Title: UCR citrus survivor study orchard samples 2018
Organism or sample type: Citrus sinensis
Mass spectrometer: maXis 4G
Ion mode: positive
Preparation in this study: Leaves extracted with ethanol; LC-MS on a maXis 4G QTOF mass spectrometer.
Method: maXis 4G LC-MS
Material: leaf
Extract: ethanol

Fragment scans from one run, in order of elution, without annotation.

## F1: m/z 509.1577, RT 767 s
S [30-100%]: 251.0669,281.0779,507.1697 | M [5-30%]: 181.0795,193.0834,229.0871,252.0741,256.2648,299.0916,507.3358

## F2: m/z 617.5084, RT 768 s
S [30-100%]: 599.5068,614.2479,617.5046 | M [5-30%]: 123.0413,137.1322,139.0707,209.0832,600.5093,615.4713,615.5802

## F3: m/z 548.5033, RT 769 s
S [30-100%]: 276.2698,530.4961,548.5052 | M [5-30%]: 277.2664,294.2805,368.3158,423.1998,518.4878,531.4933,545.4464

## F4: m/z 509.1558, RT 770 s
S [30-100%]: 251.0671,281.0770,507.1692 | M [5-30%]: 147.1196,162.9759,249.8866,265.0820,282.0822,299.0816,507.3002

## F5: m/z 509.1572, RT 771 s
S [30-100%]: 251.0702,281.0779 | M [5-30%]: 123.0381,181.0822,252.0695,269.0755,282.0916,283.2615,299.0895,507.1779

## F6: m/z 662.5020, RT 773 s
S [30-100%]: 136.0615,662.5009 | M [5-30%]: 119.0337,137.0621 | W [0-5%]: 377.2670,659.5557,660.4738

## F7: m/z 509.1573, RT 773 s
S [30-100%]: 251.0698,281.0791,507.1851,507.2537 | M [5-30%]: 229.0884,235.1338,258.0757,265.0780,282.0771,507.3159

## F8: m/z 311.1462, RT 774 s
S [30-100%]: 181.0822,243.0655,257.0809,311.1420 | M [5-30%]: 137.0567,179.0663,197.0822,237.1004,309.1330,309.1686

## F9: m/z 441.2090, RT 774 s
S [30-100%]: 137.0577,439.2331,441.2067 | M [5-30%]: 124.0457,135.0768,198.0546,237.1163,271.1175,439.1921,439.3296

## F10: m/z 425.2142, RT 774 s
S [30-100%]: 109.0985,123.0418,137.0584,179.1058,423.2005,425.2167 | M [5-30%]: 124.0348,177.0883,271.1242,423.3272

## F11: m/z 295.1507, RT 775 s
S [30-100%]: 81.0700,116.9700,124.9992,163.0738,177.0871,195.0977,207.0963,213.0519,237.1107,293.1390

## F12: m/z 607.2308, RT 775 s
S [30-100%]: 349.1441 | M [5-30%]: 197.0787,333.2146,338.0964,346.2467,350.1446,351.1541,462.1545,604.4860,605.3262

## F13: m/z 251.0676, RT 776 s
S [30-100%]: 251.0706 | M [5-30%]: 129.0681,153.0490,163.0484,168.0556,171.9773,180.7978,191.9898,195.0652,203.0010

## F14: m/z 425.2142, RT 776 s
S [30-100%]: 99.0444,123.0398,165.0909,177.0882,195.1028,209.0808,365.2002,423.1898,423.2367,425.2169

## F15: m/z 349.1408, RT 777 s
S [30-100%]: 349.1412 | W [0-5%]: 137.0574,163.0740,180.0685,235.0968,245.0745,275.1093,289.1402,347.1880,347.2241

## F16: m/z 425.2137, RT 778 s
S [30-100%]: 123.0417,423.2000,423.2349,425.2163 | M [5-30%]: 137.0535,138.0276,243.0507,295.1540,351.1845,386.2333

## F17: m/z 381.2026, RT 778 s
S [30-100%]: 257.0797,313.1433,314.1443,381.2067 | M [5-30%]: 137.0560,215.0336,217.0518,271.0989,379.1733,379.2379

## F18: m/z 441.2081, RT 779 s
S [30-100%]: 101.0593,123.0409,137.0560,139.0766,179.0778,193.0820,209.0856,237.1091,351.1872,439.1939

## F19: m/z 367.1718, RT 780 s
S [30-100%]: 137.0563,237.1085,367.1730 | M [5-30%]: 123.0418,181.0831,193.0820,307.1477,365.1512,365.1905,365.2682

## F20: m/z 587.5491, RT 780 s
S [30-100%]: 587.5494 | M [5-30%]: 217.0522,327.1598,354.2226,381.2034,382.2087,585.2477,585.3931,585.4893 | W [0-5%]: 585.3420

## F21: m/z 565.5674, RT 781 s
S [30-100%]: 282.2816,310.3078,565.5680 | M [5-30%]: 262.2484,281.2947,283.2827,299.3004,311.3132,544.5071,563.3608

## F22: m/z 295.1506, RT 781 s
S [30-100%]: 123.0411,213.0542,237.1073,293.1747,295.1472 | M [5-30%]: 179.0643,195.0989,235.1294,286.0114,293.1385

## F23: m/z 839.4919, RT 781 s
S [30-100%]: 839.4933 | M [5-30%]: 329.0312,583.2554,584.2527,611.4677,618.5366,837.4938 | W [0-5%]: 116.0722,288.9960,617.5198

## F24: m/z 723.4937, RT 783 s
S [30-100%]: 148.9969,595.4691,723.4988 | M [5-30%]: 95.0870,575.5040,596.4797,597.4827,601.5102,685.4453,721.4772

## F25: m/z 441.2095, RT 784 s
S [30-100%]: 123.0394,237.1102,311.1396,439.1909,439.2296,441.2072 | M [5-30%]: 179.0673,181.0809,197.0816,253.1060

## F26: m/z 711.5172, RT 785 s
S [30-100%]: 711.5172 | W [0-5%]: 123.0417,311.1478,314.1497,323.1493,377.2611,451.2197,708.5534,709.1586,709.3760

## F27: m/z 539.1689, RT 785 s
S [30-100%]: 281.0782 | M [5-30%]: 237.1100,262.2528,272.0585,282.0818,282.2813,299.0926,381.1898,537.2626,537.5308

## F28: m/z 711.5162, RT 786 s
S [30-100%]: 711.5164 | M [5-30%]: 709.4489 | W [0-5%]: 99.0432,289.1379,333.2015,337.1586,391.1723,525.2811,627.4787,709.1982

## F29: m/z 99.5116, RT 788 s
S [30-100%]: 88.0034,97.0095 | M [5-30%]: 79.0046,83.9970,89.0033

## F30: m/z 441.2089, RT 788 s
S [30-100%]: 123.0418,137.0583,181.0800,439.1951,439.2311,441.2082 | M [5-30%]: 235.1366,237.1106,251.1237,379.1973

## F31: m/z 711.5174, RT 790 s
S [30-100%]: 711.5211 | W [0-5%]: 209.0846,329.1597,375.2508,377.2706,573.4787,589.4743,709.3990,709.4947,709.5718

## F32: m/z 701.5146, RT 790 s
S [30-100%]: 575.5061,576.5078 | M [5-30%]: 81.0700,95.0845,123.0425,183.0436,235.0916,573.4788,683.5242,699.2905

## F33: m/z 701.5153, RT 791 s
S [30-100%]: 575.5048,576.5051 | M [5-30%]: 95.0840,123.1149,161.1365,183.0414,313.2749,577.5059,699.5049,699.6010

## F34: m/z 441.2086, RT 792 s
S [30-100%]: 109.1002,181.0848,439.2139,441.2064 | M [5-30%]: 123.0389,137.0567,197.0733,367.1659,379.2323,403.1917

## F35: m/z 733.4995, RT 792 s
S [30-100%]: 397.2343,399.2531,733.4962 | M [5-30%]: 353.2399,355.2513,399.1997,400.2563,547.2264,604.5281,730.3287

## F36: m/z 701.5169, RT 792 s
S [30-100%]: 575.5024,576.5095 | M [5-30%]: 95.0849,155.0094,337.2697,573.4899,577.5095,578.5169,699.3915,699.5839

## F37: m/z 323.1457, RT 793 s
S [30-100%]: 281.0771,323.1461 | M [5-30%]: 211.0690,239.0695,241.0477,265.1010,271.0939,297.1134,299.0862,321.1682

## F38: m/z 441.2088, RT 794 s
S [30-100%]: 137.0574,267.1204,439.2173,441.2072 | M [5-30%]: 116.0669,181.0845,239.0922,251.1185,283.0832,311.1432

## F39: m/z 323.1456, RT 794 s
S [30-100%]: 239.0695,281.0766,323.1472 | M [5-30%]: 155.0825,213.0527,241.0473,253.0862,271.0976,285.1119,297.1132

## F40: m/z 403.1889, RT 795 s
S [30-100%]: 403.1878 | M [5-30%]: 123.0405,179.0728,181.0820,228.0783,319.0912,334.1160,335.0737,335.1296,401.1824

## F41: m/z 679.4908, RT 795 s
S [30-100%]: 375.2489,677.4786,679.4893 | M [5-30%]: 123.0422,302.1056,349.1378,376.2504,676.3226,676.5240,677.5465

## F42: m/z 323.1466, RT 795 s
S [30-100%]: 281.0803,323.1452 | M [5-30%]: 213.0555,239.0698,241.0483,255.0635,282.0817,299.0869,311.1262,321.2378

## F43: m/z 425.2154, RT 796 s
S [30-100%]: 423.1972,423.2345,425.2130 | M [5-30%]: 137.0622,179.1033,181.0831,237.1058,295.1131,295.1541,423.1637

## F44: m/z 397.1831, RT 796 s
S [30-100%]: 123.0399,137.0538,233.1505,237.1077,267.1218,395.1637,395.2011,397.1851 | M [5-30%]: 195.1084,395.3003

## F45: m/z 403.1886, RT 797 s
S [30-100%]: 335.1299,401.1782,403.1913 | M [5-30%]: 80.9470,123.0451,197.0783,255.1193,286.0162,361.2370,401.2848

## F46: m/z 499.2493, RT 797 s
S [30-100%]: 123.0401,497.2339,499.2429 | M [5-30%]: 179.0709,181.0775,251.1268,253.1044,259.1040,369.1717,496.3351

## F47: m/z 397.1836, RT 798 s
S [30-100%]: 209.0806,267.1193,395.1668,395.2045,397.1851 | M [5-30%]: 166.0545,207.1024,265.1361,334.7656,395.2717

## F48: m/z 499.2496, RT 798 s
S [30-100%]: 139.0695,195.0979,259.0952,497.2322,497.2679,499.2501 | M [5-30%]: 237.1115,253.1044,309.1639,311.1451

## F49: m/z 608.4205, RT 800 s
S [30-100%]: 608.4203 | M [5-30%]: 349.1452 | W [0-5%]: 123.0395,209.0784,295.1182,350.1453,591.5350,605.3066,605.4417,606.2782

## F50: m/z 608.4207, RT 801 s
S [30-100%]: 608.4200 | M [5-30%]: 349.1392,350.1475 | W [0-5%]: 153.0537,221.1156,259.0942,283.1136,351.1445,351.2156,461.2148

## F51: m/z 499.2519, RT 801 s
S [30-100%]: 123.0405,181.0793,259.0789,259.1012,497.2678,499.2495 | M [5-30%]: 165.0523,165.0894,209.0757,211.0907

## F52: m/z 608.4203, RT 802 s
S [30-100%]: 349.1425,608.4191 | M [5-30%]: 123.0385,295.1078,310.1122,350.1416,351.1433 | W [0-5%]: 153.0491,259.0907,363.1751

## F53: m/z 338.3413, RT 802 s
S [30-100%]: 209.0830,338.3421 | M [5-30%]: 125.0242,131.0860,137.0566,163.0751,165.0522,203.0406,281.0906,321.3218

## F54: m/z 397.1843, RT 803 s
S [30-100%]: 123.0407,137.0581,283.1187,395.1629,395.2082,397.1878 | M [5-30%]: 83.0851,307.1343,395.3666,395.3894

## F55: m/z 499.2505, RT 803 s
S [30-100%]: 123.0386,181.0839,235.1302,237.1086,311.1556,367.1663,497.2395,499.2440 | M [5-30%]: 201.9847,299.1591

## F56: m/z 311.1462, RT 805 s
S [30-100%]: 213.0525,257.0805,309.1426,311.1429 | M [5-30%]: 123.0450,136.0484,179.0636,181.0829,183.0698,243.0671

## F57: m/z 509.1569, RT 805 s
S [30-100%]: 251.0693,281.0807 | M [5-30%]: 179.0639,237.1005,282.0844,299.0873,506.2939,507.1766,507.2792,507.3302

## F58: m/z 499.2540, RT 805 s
S [30-100%]: 137.0557,237.1095,251.1246,497.2445,499.2502 | M [5-30%]: 227.1228,243.0705,267.1240,309.1639,349.1587

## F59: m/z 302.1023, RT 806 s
S [30-100%]: 287.0798,302.1026 | M [5-30%]: 176.0414,185.0554,189.0595,232.1057,245.1206,258.0732,269.0784,286.0703

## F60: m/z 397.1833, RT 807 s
S [30-100%]: 265.1098,395.1720,395.2090,397.1847 | M [5-30%]: 81.0715,123.0400,193.0856,195.1011,221.1193,395.3705

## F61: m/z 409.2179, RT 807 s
S [30-100%]: 123.0419,237.1144,279.1187,407.1996,409.2154 | M [5-30%]: 95.0857,153.0522,233.1175,235.1270,243.0730

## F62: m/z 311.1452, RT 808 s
S [30-100%]: 309.1320,311.1467 | M [5-30%]: 185.0607,187.0387,215.0671,237.1114,243.0647,252.1251,257.0771,286.0131

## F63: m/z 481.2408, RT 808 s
S [30-100%]: 251.0676 | M [5-30%]: 123.0406,123.0771,223.0958,252.0701,269.0789,295.1448,478.2394,479.2261,481.2394

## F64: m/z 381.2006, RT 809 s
S [30-100%]: 313.1447 | M [5-30%]: 123.0413,153.0517,215.0727,257.0804,258.0838,314.1496,325.1446,379.1738,379.2050

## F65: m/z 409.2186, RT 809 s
S [30-100%]: 181.0842,407.1694,407.2043 | M [5-30%]: 97.0632,224.0988,237.1053,279.1184,281.1330,291.1615,406.2617

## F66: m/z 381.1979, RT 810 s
S [30-100%]: 313.1426,381.1935 | M [5-30%]: 121.0610,123.0399,187.1105,229.0912,257.0793,271.0980,314.1555,379.1793

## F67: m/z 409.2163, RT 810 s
S [30-100%]: 181.0813,237.1045,295.1455,407.1661,407.2047,407.2429,409.2173 | M [5-30%]: 309.1774,349.2001,369.1474

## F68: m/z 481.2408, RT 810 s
S [30-100%]: 137.0568,205.0869,251.0656,269.0780,478.3644,479.2209,479.2500,481.2428 | M [5-30%]: 123.0413,179.0653

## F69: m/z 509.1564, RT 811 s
S [30-100%]: 251.0682,281.0814,507.1760 | M [5-30%]: 219.1382,265.0864,269.0806,282.0802,283.1236,507.2872,507.3303

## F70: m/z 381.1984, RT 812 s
S [30-100%]: 313.1446 | M [5-30%]: 123.0434,183.0609,193.0870,243.0719,257.0829,271.0973,314.1485,379.1697,379.2405

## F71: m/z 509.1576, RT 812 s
S [30-100%]: 281.0785 | M [5-30%]: 251.0737,251.1243,265.1028,282.0756,299.0912,507.1776,507.2192,507.2562,507.3173

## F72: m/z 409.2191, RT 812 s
S [30-100%]: 407.2022,409.2200 | M [5-30%]: 125.0217,178.0945,193.0793,209.0827,223.0870,258.0172,368.1849,407.1497

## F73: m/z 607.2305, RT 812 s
S [30-100%]: 349.1406 | M [5-30%]: 123.0427,163.0770,191.0733,269.1330,338.1006,346.2475,350.1408,605.3639,605.4069

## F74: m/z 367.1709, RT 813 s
S [30-100%]: 179.0652,365.1552,365.1948 | M [5-30%]: 137.0601,159.0019,237.1065,238.1098,251.1247,263.1359,307.1507

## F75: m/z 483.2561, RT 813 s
S [30-100%]: 181.0837,193.0885,209.0748,251.1261,481.2545,483.2501 | M [5-30%]: 223.0939,307.1878,465.1678,480.3570

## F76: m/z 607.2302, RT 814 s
S [30-100%]: 349.1420 | M [5-30%]: 253.1034,281.0754,338.1003,350.1385,351.1742,605.2944 | W [0-5%]: 152.1519,548.3284,605.3348

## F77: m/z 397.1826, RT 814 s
S [30-100%]: 395.1699,395.2077,397.1852 | M [5-30%]: 121.0639,123.0401,197.0784,209.0779,223.0901,237.1090,379.3074

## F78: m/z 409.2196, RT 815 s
S [30-100%]: 163.0709,237.1071,407.1995,407.2403,409.2192 | M [5-30%]: 195.0619,213.0531,223.1025,225.0740,293.1395

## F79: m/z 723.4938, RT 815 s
S [30-100%]: 723.4961 | M [5-30%]: 148.9961,575.5155,595.4740,597.4815,598.4860,685.4304,686.4427,721.4754,721.5682

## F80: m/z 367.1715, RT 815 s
S [30-100%]: 137.0570,365.1590,365.1982,367.1746 | M [5-30%]: 121.0610,123.0419,124.0509,181.0909,236.1228,307.1515

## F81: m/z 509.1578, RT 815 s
S [30-100%]: 251.0650,281.0779,282.0776,507.1821,507.3220 | M [5-30%]: 193.0811,197.0125,219.1058,265.0892,507.2608

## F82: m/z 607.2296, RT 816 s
S [30-100%]: 349.1398 | M [5-30%]: 123.0454,137.0606,181.0856,195.1014,310.3171,338.1004,346.2395,350.1401,605.4121

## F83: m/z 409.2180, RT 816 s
S [30-100%]: 407.2028,407.2347,409.2202 | M [5-30%]: 149.0560,181.0762,182.0507,195.0992,237.1031,347.3441,351.1750

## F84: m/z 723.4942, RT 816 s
S [30-100%]: 148.9968,723.4947 | M [5-30%]: 575.5092,576.5070,595.4691,596.4808,597.4888,601.5199,685.4379,721.4860

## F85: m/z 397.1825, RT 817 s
S [30-100%]: 123.0413,395.2077,397.1854 | M [5-30%]: 123.0789,209.0788,211.0921,237.1122,323.1526,354.9773,395.1655

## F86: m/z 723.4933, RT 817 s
S [30-100%]: 723.4969 | M [5-30%]: 148.9971,575.4988,595.4730,597.4855,598.4818,601.5181,685.4355,686.4368,721.4728

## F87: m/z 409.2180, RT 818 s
S [30-100%]: 323.1061,407.1691,407.2046,407.2469,409.2198 | M [5-30%]: 123.0381,193.0844,197.0788,239.0984,327.2225

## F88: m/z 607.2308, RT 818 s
S [30-100%]: 349.1400 | M [5-30%]: 81.0286,123.0414,125.0526,299.0852,346.2499,350.1417,605.3259,605.3940,605.5454

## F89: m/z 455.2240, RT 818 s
S [30-100%]: 123.0456,137.0579,179.0987,197.0835,209.0705,229.0867,255.1183,323.1442,453.2167,455.2291

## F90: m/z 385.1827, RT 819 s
S [30-100%]: 383.1609,385.1823 | M [5-30%]: 123.0426,179.1043,237.1095,253.0993,255.1246,315.1467,323.1876,383.2051

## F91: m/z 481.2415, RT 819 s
S [30-100%]: 251.0691,481.2426 | M [5-30%]: 137.0568,153.0558,209.0761,213.0488,235.1243,479.2062,479.2607,479.2998

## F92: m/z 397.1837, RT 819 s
S [30-100%]: 123.0423,395.1543,395.2071,397.1842 | M [5-30%]: 149.1355,197.0780,209.0831,223.0868,224.9443,251.1292

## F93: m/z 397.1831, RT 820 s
S [30-100%]: 237.1080,249.1153,395.1989,395.2317,397.1825 | M [5-30%]: 80.9463,207.0961,267.1218,327.1474,395.1664

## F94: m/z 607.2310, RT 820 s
S [30-100%]: 349.1399,350.1422 | M [5-30%]: 115.9625,181.0858,323.1521,345.2346,347.1361,385.1823,453.2904,605.2962

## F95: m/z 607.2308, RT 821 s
S [30-100%]: 349.1421 | M [5-30%]: 124.0455,209.0795,285.1353,346.2510,350.1480,453.2279,605.2662,605.2947,605.4409

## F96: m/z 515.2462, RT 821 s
S [30-100%]: 123.0419,234.1254,250.1569,259.0967,513.2625,515.2471 | M [5-30%]: 125.0182,209.0762,512.5002,513.2316

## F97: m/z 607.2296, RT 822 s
S [30-100%]: 346.2520,349.1431,350.1434,605.2974 | M [5-30%]: 85.0637,195.1033,244.1734,439.1054,605.3583,605.5306

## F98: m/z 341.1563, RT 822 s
S [30-100%]: 242.1125,255.1195,311.1261,339.1419,341.1610 | M [5-30%]: 123.0410,137.0576,151.0454,197.0441,249.1055

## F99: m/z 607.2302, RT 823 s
S [30-100%]: 349.1406 | M [5-30%]: 197.0814,251.1280,338.1097,346.2396,350.1413,604.3425,604.4810,605.3556,605.3982

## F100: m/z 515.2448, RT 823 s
S [30-100%]: 123.0442,181.0810,197.0775,250.1570,259.0976,283.2559,513.2659 | M [5-30%]: 137.0585,229.0489,245.1156
